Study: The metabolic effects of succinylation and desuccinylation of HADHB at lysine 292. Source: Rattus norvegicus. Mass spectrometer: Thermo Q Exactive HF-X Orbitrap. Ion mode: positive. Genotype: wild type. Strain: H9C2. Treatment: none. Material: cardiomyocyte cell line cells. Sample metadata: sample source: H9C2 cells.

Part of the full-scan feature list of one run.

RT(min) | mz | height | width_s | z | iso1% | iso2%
4.45 | 835.203 | 1.9e6 | 5 | - | - | -
4.45 | 266.141 | 1.4e6 | 4 | - | - | -
4.47 | 198.005 | 5.6e6 | 6 | - | - | -
4.47 | 604.220 | 2.5e6 | 6 | - | - | -
4.47 | 155.047 | 1.8e6 | 4 | - | - | -
4.48 | 205.060 | 1.4e6 | 4 | - | - | -
4.50 | 80.050 | 9.9e6 | 16 | - | - | -
4.50 | 881.720 | 2.8e6 | 10 | - | - | -
4.50 | 169.086 | 2.0e6 | 11 | - | - | -
4.50 | 163.075 | 1.5e6 | 5 | - | - | -
4.50 | 202.181 | 1.3e6 | 4 | - | - | -
4.50 | 309.228 | 8.6e5 | 4 | - | - | -
4.50 | 794.444 | 8.2e5 | 13 | - | - | -
4.52 | 526.223 | 1.6e6 | 5 | - | - | -
4.52 | 210.021 | 1.3e6 | 3 | - | - | -
4.53 | 229.155 | 1.1e6 | 3 | - | - | -
4.53 | 129.091 | 1.0e6 | 37 | - | - | -
4.53 | 298.146 | 1.0e6 | 16 | - | - | -
4.53 | 260.143 | 9.0e5 | 5 | - | - | -
4.54 | 187.065 | 2.6e6 | 6 | - | - | -
4.54 | 130.123 | 2.1e6 | 4 | - | - | -
4.54 | 117.070 | 1.8e6 | 9 | - | - | -
4.54 | 316.284 | 9.9e5 | 7 | - | - | -
4.54 | 532.367 | 8.9e5 | 4 | - | - | -
4.55 | 173.133 | 1.0e7 | 7 | 1 | 15 | -
4.55 | 131.086 | 3.3e6 | 9 | - | - | -
4.55 | 99.081 | 3.2e6 | 7 | - | - | -
4.55 | 239.125 | 3.1e6 | 6 | - | - | -
4.55 | 556.146 | 1.8e6 | 4 | - | - | -
4.55 | 178.035 | 1.2e6 | 6 | - | - | -
4.55 | 234.170 | 8.7e5 | 3 | - | - | -
4.56 | 190.159 | 9.0e6 | 8 | 1 | 17 | -
4.56 | 291.236 | 2.5e6 | 6 | - | - | -
4.56 | 105.070 | 2.4e6 | 13 | - | - | -
4.56 | 793.651 | 1.2e6 | 4 | - | - | -
4.56 | 351.121 | 9.8e5 | 3 | - | - | -
4.56 | 161.096 | 8.8e5 | 7 | - | - | -
4.58 | 157.025 | 5.4e6 | 5 | - | - | -
4.58 | 171.150 | 5.3e6 | 7 | - | - | -
4.58 | 225.043 | 2.6e6 | 5 | - | - | -
4.58 | 165.011 | 1.9e6 | 4 | - | - | -
4.58 | 149.036 | 1.3e6 | 4 | - | - | -
4.58 | 177.538 | 1.1e6 | 5 | - | - | -
4.58 | 255.026 | 8.4e5 | 4 | - | - | -
4.59 | 221.115 | 2.1e6 | 15 | - | - | -
4.59 | 793.543 | 1.5e6 | 6 | - | - | -
4.59 | 211.170 | 9.8e5 | 4 | - | - | -
4.59 | 146.980 | 8.4e5 | 66 | - | - | -
4.60 | 156.138 | 2.0e6 | 5 | - | - | -
4.60 | 243.157 | 1.7e6 | 4 | - | - | -
4.60 | 172.170 | 1.7e6 | 9 | - | - | -
4.60 | 221.175 | 1.2e6 | 4 | - | - | -
4.61 | 95.050 | 2.7e6 | 5 | - | - | -
4.61 | 233.116 | 1.9e6 | 19 | - | - | -
4.61 | 267.123 | 1.4e6 | 7 | - | - | -
4.61 | 516.184 | 1.3e6 | 4 | - | - | -
4.61 | 283.029 | 1.3e6 | 4 | - | - | -
4.61 | 196.134 | 8.0e5 | 5 | - | - | -
4.63 | 254.122 | 1.6e6 | 3 | - | - | -
4.63 | 228.159 | 1.1e6 | 4 | - | - | -
4.64 | 335.232 | 1.6e6 | 4 | - | - | -
4.64 | 386.217 | 1.4e6 | 7 | - | - | -
4.64 | 324.180 | 1.2e6 | 14 | - | - | -
4.65 | 173.085 | 5.1e6 | 4 | - | - | -
4.65 | 209.118 | 1.5e6 | 7 | - | - | -
4.66 | 318.174 | 7.7e6 | 5 | 1 | 19 | -
4.66 | 722.884 | 2.0e6 | 7 | 2 | 66 | -
4.66 | 318.299 | 2.0e6 | 9 | - | - | -
4.66 | 367.238 | 1.3e6 | 7 | - | - | -
4.66 | 83.055 | 9.9e5 | 18 | - | - | -
4.66 | 295.152 | 9.9e5 | 22 | - | - | -
4.66 | 272.258 | 9.7e5 | 7 | - | - | -
4.66 | 251.000 | 8.4e5 | 51 | - | - | -
4.68 | 578.240 | 2.8e6 | 7 | 1 | 27 | -
4.68 | 83.066 | 1.2e6 | 11 | - | - | -
4.68 | 156.081 | 1.1e6 | 5 | - | - | -
4.68 | 138.091 | 1.1e6 | 4 | - | - | -
4.69 | 127.123 | 8.0e5 | 14 | - | - | -
4.70 | 461.162 | 6.3e6 | 4 | 1 | 24 | -
4.70 | 326.140 | 9.6e5 | 4 | - | - | -
4.71 | 357.087 | 6.7e6 | 5 | 1 | 15 | -
4.71 | 114.038 | 6.6e6 | 6 | - | - | -
4.71 | 352.134 | 3.2e6 | 5 | - | - | -
4.71 | 307.111 | 2.5e6 | 6 | - | - | -
4.71 | 881.606 | 1.5e6 | 10 | - | - | -
4.71 | 189.069 | 1.2e6 | 6 | - | - | -
4.71 | 236.043 | 1.2e6 | 6 | - | - | -
4.71 | 248.570 | 9.4e5 | 6 | - | - | -
4.71 | 133.530 | 7.8e5 | 5 | - | - | -
4.73 | 232.101 | 1.4e6 | 5 | - | - | -
4.73 | 269.175 | 1.2e6 | 21 | - | - | -
4.73 | 228.057 | 8.6e5 | 5 | - | - | -
4.74 | 181.122 | 4.0e6 | 23 | 1 | 14 | -
4.74 | 159.117 | 1.1e6 | 16 | - | - | -
4.74 | 309.167 | 8.7e5 | 25 | - | - | -
4.75 | 177.127 | 2.9e6 | 7 | - | - | -
4.75 | 281.138 | 2.1e6 | 8 | - | - | -
4.75 | 421.217 | 1.8e6 | 4 | - | - | -
4.75 | 268.998 | 1.5e6 | 65 | - | - | -
4.75 | 462.227 | 1.3e6 | 8 | - | - | -
4.75 | 136.940 | 9.3e5 | 70 | - | - | -
4.75 | 186.149 | 9.0e5 | 13 | - | - | -
4.78 | 169.086 | 2.3e6 | 6 | - | - | -
4.78 | 835.099 | 1.8e6 | 6 | - | - | -
4.78 | 242.175 | 1.7e6 | 3 | - | - | -
4.78 | 147.080 | 1.1e6 | 7 | - | - | -
4.78 | 104.031 | 1.1e6 | 78 | - | - | -
4.79 | 291.240 | 2.4e6 | 7 | - | - | -
4.79 | 286.093 | 2.0e6 | 3 | - | - | -
4.79 | 356.190 | 1.6e6 | 8 | - | - | -
4.80 | 80.050 | 9.7e6 | 18 | 1 | 9 | -
4.80 | 133.101 | 1.8e6 | 29 | - | - | -
4.80 | 138.092 | 9.5e5 | 3 | - | - | -
4.80 | 256.154 | 8.9e5 | 4 | - | - | -
4.80 | 251.126 | 8.0e5 | 5 | - | - | -
4.81 | 212.165 | 7.6e6 | 4 | 1 | 11 | -
4.81 | 184.170 | 2.0e6 | 4 | - | - | -
4.81 | 312.123 | 1.9e6 | 5 | - | - | -
4.81 | 252.156 | 1.8e6 | 4 | - | - | -
4.83 | 83.065 | 1.8e6 | 11 | - | - | -
4.83 | 157.122 | 1.5e6 | 7 | - | - | -
4.83 | 287.048 | 1.0e6 | 4 | - | - | -
4.83 | 89.080 | 8.5e5 | 70 | - | - | -
4.84 | 95.050 | 3.1e6 | 5 | - | - | -
4.84 | 302.196 | 1.5e6 | 4 | - | - | -
4.84 | 175.096 | 1.4e6 | 6 | - | - | -
4.84 | 83.067 | 1.2e6 | 10 | - | - | -
4.84 | 261.127 | 1.1e6 | 5 | - | - | -
4.84 | 143.070 | 1.0e6 | 5 | - | - | -
4.84 | 155.143 | 8.8e5 | 21 | - | - | -
4.84 | 546.384 | 8.6e5 | 3 | - | - | -
4.84 | 191.106 | 7.9e5 | 26 | - | - | -
4.85 | 141.091 | 3.4e6 | 8 | - | - | -
4.85 | 216.160 | 1.8e6 | 7 | - | - | -
4.85 | 130.159 | 1.0e6 | 80 | - | - | -
4.85 | 149.132 | 7.9e5 | 11 | - | - | -
4.86 | 244.190 | 1.8e6 | 6 | - | - | -
4.86 | 225.148 | 1.0e6 | 61 | - | - | -
4.86 | 540.239 | 8.8e5 | 6 | - | - | -
4.86 | 111.541 | 8.0e5 | 67 | - | - | -
4.88 | 113.096 | 1.4e6 | 7 | - | - | -
4.89 | 80.050 | 9.8e6 | 13 | - | - | -
4.89 | 123.117 | 3.4e6 | 29 | - | - | -
4.89 | 364.121 | 1.5e6 | 7 | - | - | -
4.89 | 168.102 | 1.0e6 | 3 | - | - | -
4.89 | 537.166 | 9.4e5 | 22 | - | - | -
4.90 | 200.164 | 1.9e6 | 12 | - | - | -
4.90 | 249.147 | 1.6e6 | 7 | - | - | -
4.90 | 610.179 | 1.4e6 | 8 | - | - | -
4.90 | 297.138 | 1.3e6 | 8 | - | - | -
4.91 | 232.137 | 1.0e7 | 6 | 1 | 14 | 6
4.91 | 576.296 | 9.9e5 | 10 | - | - | -
4.91 | 516.183 | 9.0e5 | 8 | - | - | -
4.91 | 170.154 | 8.6e5 | 5 | - | - | -
4.91 | 240.196 | 8.4e5 | 3 | - | - | -
4.93 | 198.186 | 3.3e6 | 4 | - | - | -
4.93 | 257.222 | 3.2e6 | 4 | - | - | -
4.93 | 238.177 | 1.7e6 | 3 | - | - | -
4.93 | 181.159 | 1.5e6 | 4 | - | - | -
4.93 | 214.144 | 1.1e6 | 8 | - | - | -
4.93 | 163.148 | 1.1e6 | 4 | - | - | -
4.93 | 396.148 | 8.4e5 | 8 | - | - | -
4.94 | 558.249 | 3.5e6 | 3 | - | - | -
4.94 | 260.186 | 1.1e6 | 4 | - | - | -
4.94 | 526.222 | 1.1e6 | 3 | - | - | -
4.94 | 300.181 | 1.1e6 | 7 | - | - | -
4.94 | 297.168 | 9.1e5 | 23 | - | - | -
4.94 | 208.133 | 8.1e5 | 4 | - | - | -
4.95 | 209.132 | 3.6e6 | 8 | 1 | 21 | -
4.95 | 144.138 | 3.2e6 | 5 | - | - | -
4.95 | 560.245 | 1.7e6 | 8 | - | - | -
4.95 | 222.185 | 1.4e6 | 6 | - | - | -
4.95 | 208.155 | 1.4e6 | 6 | - | - | -
4.95 | 933.695 | 1.4e6 | 7 | - | - | -
4.95 | 239.199 | 8.7e5 | 16 | - | - | -
4.96 | 340.158 | 6.1e6 | 5 | 1 | 19 | -
4.96 | 180.102 | 3.8e6 | 5 | - | - | -
4.96 | 237.184 | 3.6e6 | 5 | - | - | -
4.96 | 134.096 | 1.2e6 | 4 | - | - | -
4.98 | 180.045 | 1.2e6 | 131 | - | - | -
4.98 | 466.200 | 1.1e6 | 5 | - | - | -
4.98 | 277.178 | 8.0e5 | 4 | - | - | -
4.99 | 111.040 | 8.4e6 | 202 | - | - | -
4.99 | 332.189 | 6.3e6 | 5 | 1 | 20 | -
4.99 | 236.957 | 1.1e6 | 80 | - | - | -
4.99 | 215.164 | 1.0e6 | 17 | - | - | -
4.99 | 178.099 | 9.7e5 | 4 | - | - | -
4.99 | 618.308 | 8.7e5 | 7 | - | - | -
4.99 | 75.058 | 8.6e5 | 40 | - | - | -
5.00 | 159.117 | 7.3e6 | 4 | 1 | 17 | -
5.00 | 290.268 | 3.3e6 | 7 | - | - | -
5.00 | 252.105 | 2.6e6 | 3 | - | - | -
5.00 | 197.154 | 2.3e6 | 16 | - | - | -
5.00 | 202.216 | 2.3e6 | 7 | - | - | -
5.00 | 118.047 | 1.9e6 | 32 | - | - | -
5.00 | 117.070 | 1.7e6 | 5 | - | - | -
5.00 | 196.017 | 1.5e6 | 103 | - | - | -
5.00 | 211.170 | 1.2e6 | 15 | - | - | -
5.00 | 361.178 | 8.7e5 | 4 | - | - | -
5.00 | 131.086 | 8.1e5 | 5 | - | - | -
5.01 | 111.117 | 4.3e6 | 6 | - | - | -
5.01 | 153.128 | 3.0e6 | 9 | - | - | -
5.01 | 241.178 | 2.3e6 | 3 | - | - | -
5.01 | 83.065 | 1.9e6 | 6 | - | - | -
5.01 | 199.133 | 1.9e6 | 35 | - | - | -
5.01 | 450.214 | 1.2e6 | 5 | - | - | -
5.01 | 241.143 | 1.0e6 | 20 | - | - | -
5.01 | 443.206 | 9.7e5 | 3 | - | - | -
5.01 | 263.125 | 8.4e5 | 12 | - | - | -
5.03 | 95.050 | 3.3e6 | 6 | - | - | -
5.03 | 258.171 | 2.6e6 | 6 | - | - | -
5.04 | 901.467 | 2.1e6 | 6 | - | - | -
5.04 | 207.138 | 1.3e6 | 20 | - | - | -
5.04 | 171.138 | 1.2e6 | 13 | - | - | -
5.05 | 101.060 | 1.1e7 | 16 | 1 | 7 | -
5.05 | 241.104 | 8.9e6 | 12 | 1 | 11 | -
5.05 | 181.028 | 8.3e6 | 256 | - | - | -
5.05 | 262.237 | 3.7e6 | 8 | - | - | -
5.05 | 211.133 | 2.7e6 | 8 | - | - | -
5.05 | 901.212 | 2.5e6 | 6 | - | - | -
5.05 | 233.116 | 1.8e6 | 7 | - | - | -
5.05 | 228.159 | 1.7e6 | 5 | - | - | -
5.05 | 219.122 | 1.6e6 | 9 | - | - | -
5.05 | 123.049 | 1.1e6 | 38 | - | - | -
5.05 | 901.711 | 9.5e5 | 5 | - | - | -
5.05 | 257.078 | 8.4e5 | 6 | - | - | -
5.06 | 145.065 | 3.6e6 | 7 | - | - | -
5.06 | 359.237 | 3.3e6 | 6 | 1 | 26 | -
5.06 | 102.536 | 3.1e6 | 187 | - | - | -
5.06 | 163.075 | 3.0e6 | 5 | - | - | -
5.06 | 193.123 | 2.4e6 | 9 | - | - | -
5.06 | 183.010 | 7.9e5 | 37 | - | - | -
5.08 | 167.993 | 5.5e6 | 4 | - | - | -
5.08 | 229.144 | 3.5e6 | 5 | - | - | -
5.08 | 318.174 | 2.8e6 | 7 | - | - | -
5.08 | 183.988 | 2.4e6 | 5 | - | - | -
5.08 | 901.057 | 1.1e6 | 5 | - | - | -
5.08 | 141.127 | 1.1e6 | 8 | - | - | -
5.08 | 251.126 | 9.8e5 | 9 | - | - | -
5.08 | 328.176 | 8.0e5 | 12 | - | - | -
5.09 | 352.306 | 1.1e6 | 76 | - | - | -
5.09 | 278.211 | 1.0e6 | 4 | - | - | -
5.09 | 248.164 | 1.0e6 | 5 | - | - | -
5.10 | 388.225 | 4.6e6 | 5 | 1 | 23 | -
5.10 | 236.149 | 3.5e6 | 13 | - | - | -
5.10 | 492.236 | 1.5e6 | 3 | - | - | -
5.10 | 112.896 | 1.1e6 | 79 | - | - | -
5.10 | 96.045 | 8.3e5 | 16 | - | - | -
5.11 | 636.278 | 4.2e6 | 4 | 1 | 34 | -
5.11 | 526.256 | 3.4e6 | 4 | - | - | -
5.11 | 119.085 | 3.4e6 | 13 | - | - | -
5.11 | 269.157 | 2.8e6 | 3 | - | - | -
5.11 | 83.067 | 1.1e6 | 8 | - | - | -
5.11 | 900.868 | 9.0e5 | 8 | - | - | -
5.13 | 300.289 | 3.6e6 | 7 | 1 | 23 | -
5.13 | 233.175 | 1.1e6 | 5 | - | - | -
5.13 | 504.130 | 9.2e5 | 4 | - | - | -
5.13 | 164.067 | 8.7e5 | 46 | - | - | -
5.14 | 109.522 | 3.7e6 | 106 | - | - | -
5.14 | 295.111 | 1.2e6 | 4 | - | - | -
5.14 | 300.216 | 1.1e6 | 4 | - | - | -
5.14 | 352.123 | 9.2e5 | 6 | - | - | -
5.14 | 294.188 | 9.2e5 | 5 | - | - | -
5.15 | 80.050 | 9.6e6 | 7 | - | - | -
5.15 | 109.102 | 8.7e6 | 6 | - | - | -
5.15 | 194.118 | 3.3e6 | 9 | - | - | -
5.15 | 206.136 | 2.3e6 | 8 | - | - | -
5.15 | 466.200 | 1.2e6 | 6 | - | - | -
5.15 | 411.263 | 1.2e6 | 9 | - | - | -
5.15 | 309.126 | 7.7e5 | 15 | - | - | -
5.16 | 219.175 | 2.6e6 | 14 | - | - | -
5.16 | 310.113 | 8.7e5 | 60 | - | - | -
5.16 | 101.071 | 8.4e5 | 27 | - | - | -
5.18 | 237.149 | 4.3e6 | 6 | - | - | -
5.18 | 277.142 | 3.5e6 | 4 | - | - | -
5.18 | 227.164 | 3.2e6 | 4 | - | - | -
5.18 | 255.158 | 2.9e6 | 7 | - | - | -
5.18 | 219.138 | 2.0e6 | 6 | - | - | -
5.18 | 510.193 | 1.9e6 | 4 | - | - | -
5.18 | 111.044 | 1.7e6 | 5 | - | - | -
5.18 | 444.260 | 1.5e6 | 4 | - | - | -
5.18 | 165.051 | 1.4e6 | 43 | - | - | -
5.18 | 272.185 | 1.3e6 | 4 | - | - | -
5.18 | 308.279 | 1.2e6 | 82 | - | - | -
5.18 | 223.170 | 1.2e6 | 23 | - | - | -
5.18 | 524.297 | 1.1e6 | 16 | - | - | -
5.18 | 83.055 | 1.1e6 | 23 | - | - | -
5.18 | 264.160 | 1.0e6 | 3 | - | - | -
5.18 | 106.066 | 1.0e6 | 86 | - | - | -
5.18 | 295.190 | 9.2e5 | 7 | - | - | -
5.18 | 128.107 | 8.4e5 | 4 | - | - | -
5.18 | 750.535 | 8.2e5 | 9 | - | - | -
5.18 | 120.102 | 8.0e5 | 30 | - | - | -
5.19 | 163.148 | 4.5e6 | 4 | - | - | -
5.19 | 181.159 | 4.1e6 | 3 | - | - | -
5.19 | 245.174 | 3.5e6 | 3 | - | - | -
5.19 | 209.153 | 3.2e6 | 8 | - | - | -
5.19 | 124.112 | 2.4e6 | 4 | - | - | -
5.19 | 208.169 | 2.2e6 | 3 | - | - | -
5.19 | 239.164 | 2.1e6 | 7 | - | - | -
5.19 | 191.143 | 2.0e6 | 5 | - | - | -
5.19 | 138.128 | 2.0e6 | 4 | - | - | -
5.19 | 341.100 | 1.9e6 | 4 | - | - | -
5.19 | 610.185 | 1.8e6 | 62 | - | - | -
5.19 | 705.591 | 1.7e6 | 19 | - | - | -
5.19 | 758.567 | 1.7e6 | 14 | 1 | 53 | -
5.19 | 536.165 | 1.5e6 | 22 | - | - | -
5.19 | 173.133 | 1.4e6 | 4 | - | - | -
5.19 | 120.966 | 1.2e6 | 99 | - | - | -
5.19 | 602.311 | 1.1e6 | 7 | - | - | -
5.19 | 203.143 | 1.1e6 | 10 | - | - | -
5.19 | 391.285 | 9.8e5 | 28 | - | - | -
5.19 | 731.609 | 9.0e5 | 5 | - | - | -
5.19 | 161.096 | 9.0e5 | 16 | - | - | -
5.19 | 131.086 | 9.0e5 | 9 | - | - | -
5.19 | 162.091 | 7.9e5 | 10 | - | - | -
5.19 | 115.095 | 7.8e5 | 37 | - | - | -
5.20 | 123.080 | 1.0e7 | 8 | 1 | 8 | -
5.20 | 188.107 | 5.0e6 | 4 | - | - | -
5.20 | 174.091 | 4.6e6 | 4 | - | - | -
5.20 | 117.102 | 3.5e6 | 241 | - | - | -
5.20 | 337.190 | 3.2e6 | 6 | 1 | 29 | -
5.20 | 338.142 | 3.2e6 | 7 | - | - | -
5.20 | 295.021 | 2.4e6 | 4 | - | - | -
5.20 | 381.146 | 2.3e6 | 4 | - | - | -
5.20 | 526.320 | 1.4e6 | 7 | - | - | -
5.20 | 381.254 | 1.2e6 | 3 | - | - | -
5.20 | 99.513 | 1.2e6 | 85 | - | - | -
5.20 | 295.152 | 1.1e6 | 7 | - | - | -
5.20 | 612.182 | 1.0e6 | 61 | - | - | -
5.20 | 136.076 | 9.5e5 | 13 | - | - | -
5.20 | 151.148 | 8.5e5 | 4 | - | - | -
5.20 | 326.178 | 7.9e5 | 7 | - | - | -
5.20 | 338.341 | 7.8e5 | 59 | - | - | -
5.21 | 761.583 | 1.7e6 | 15 | - | - | -
5.23 | 83.066 | 1.1e6 | 8 | - | - | -
5.23 | 281.137 | 8.6e5 | 5 | - | - | -
5.24 | 216.160 | 4.9e6 | 4 | - | - | -
5.24 | 452.190 | 4.5e6 | 3 | - | - | -
5.24 | 260.168 | 3.6e6 | 4 | - | - | -
5.24 | 177.127 | 2.4e6 | 11 | - | - | -
5.24 | 258.206 | 2.1e6 | 5 | - | - | -
5.24 | 171.117 | 1.1e6 | 4 | - | - | -
5.24 | 482.324 | 7.9e5 | 5 | - | - | -
5.25 | 230.175 | 7.4e6 | 5 | 1 | 15 | -
5.25 | 213.149 | 5.8e6 | 5 | 1 | 14 | -
5.25 | 235.131 | 3.9e6 | 6 | - | - | -
5.25 | 137.096 | 3.4e6 | 8 | - | - | -
5.25 | 705.581 | 2.0e6 | 10 | - | - | -
5.25 | 284.972 | 7.7e5 | 40 | - | - | -
5.26 | 560.244 | 4.9e6 | 3 | - | - | -
5.26 | 280.136 | 9.8e5 | 5 | - | - | -
5.28 | 294.172 | 2.7e6 | 4 | - | - | -
5.28 | 813.508 | 2.4e6 | 5 | - | - | -
5.28 | 193.159 | 7.8e5 | 5 | - | - | -
5.29 | 195.065 | 3.2e6 | 8 | - | - | -
5.29 | 747.093 | 2.1e6 | 4 | - | - | -
5.29 | 741.461 | 1.6e6 | 6 | - | - | -
5.30 | 232.190 | 3.7e6 | 4 | - | - | -
5.30 | 558.229 | 3.6e6 | 3 | - | - | -
5.30 | 346.204 | 3.1e6 | 7 | - | - | -
5.30 | 219.101 | 3.0e6 | 4 | - | - | -
5.30 | 780.240 | 1.9e6 | 5 | - | - | -
5.30 | 763.599 | 1.4e6 | 6 | - | - | -
5.30 | 769.473 | 1.2e6 | 7 | - | - | -
5.30 | 253.162 | 7.9e5 | 4 | - | - | -
5.31 | 340.195 | 7.6e6 | 12 | 1 | 20 | -
5.31 | 139.112 | 4.1e6 | 97 | - | - | -
5.31 | 230.211 | 2.9e6 | 4 | - | - | -
5.31 | 180.102 | 2.5e6 | 4 | - | - | -
5.31 | 796.624 | 2.1e6 | 3 | - | - | -
5.31 | 277.127 | 1.9e6 | 4 | - | - | -
5.31 | 807.633 | 1.9e6 | 5 | - | - | -
5.31 | 157.049 | 1.4e6 | 3 | - | - | -
5.31 | 591.360 | 9.1e5 | 5 | - | - | -
5.33 | 137.132 | 4.2e6 | 6 | - | - | -
5.33 | 155.143 | 2.8e6 | 4 | - | - | -
5.33 | 151.148 | 2.0e6 | 6 | - | - | -
5.33 | 714.434 | 1.6e6 | 4 | - | - | -
5.33 | 752.473 | 1.6e6 | 4 | - | - | -
5.33 | 857.522 | 1.4e6 | 5 | - | - | -
5.33 | 705.436 | 1.0e6 | 6 | - | - | -
5.34 | 169.159 | 1.5e6 | 5 | - | - | -
5.34 | 835.513 | 1.4e6 | 8 | - | - | -
5.34 | 711.441 | 1.2e6 | 5 | - | - | -
5.34 | 851.528 | 1.2e6 | 5 | - | - | -
5.34 | 723.435 | 1.2e6 | 4 | - | - | -
5.34 | 857.402 | 1.0e6 | 5 | - | - | -
5.34 | 749.136 | 7.9e5 | 5 | 3 | 144 | -
5.35 | 292.153 | 1.0e7 | 5 | 1 | 14 | -
5.35 | 774.482 | 2.0e6 | 5 | - | - | -
5.35 | 796.494 | 2.0e6 | 5 | - | - | -
5.35 | 147.080 | 1.8e6 | 8 | - | - | -
5.35 | 720.006 | 1.5e6 | 4 | - | - | -
5.35 | 811.493 | 1.2e6 | 5 | - | - | -
5.35 | 862.653 | 1.2e6 | 3 | - | - | -
5.35 | 626.383 | 1.0e6 | 5 | - | - | -
5.37 | 524.208 | 6.6e6 | 5 | - | - | -
5.37 | 214.179 | 4.1e6 | 10 | - | - | -
5.37 | 302.305 | 2.2e6 | 10 | - | - | -
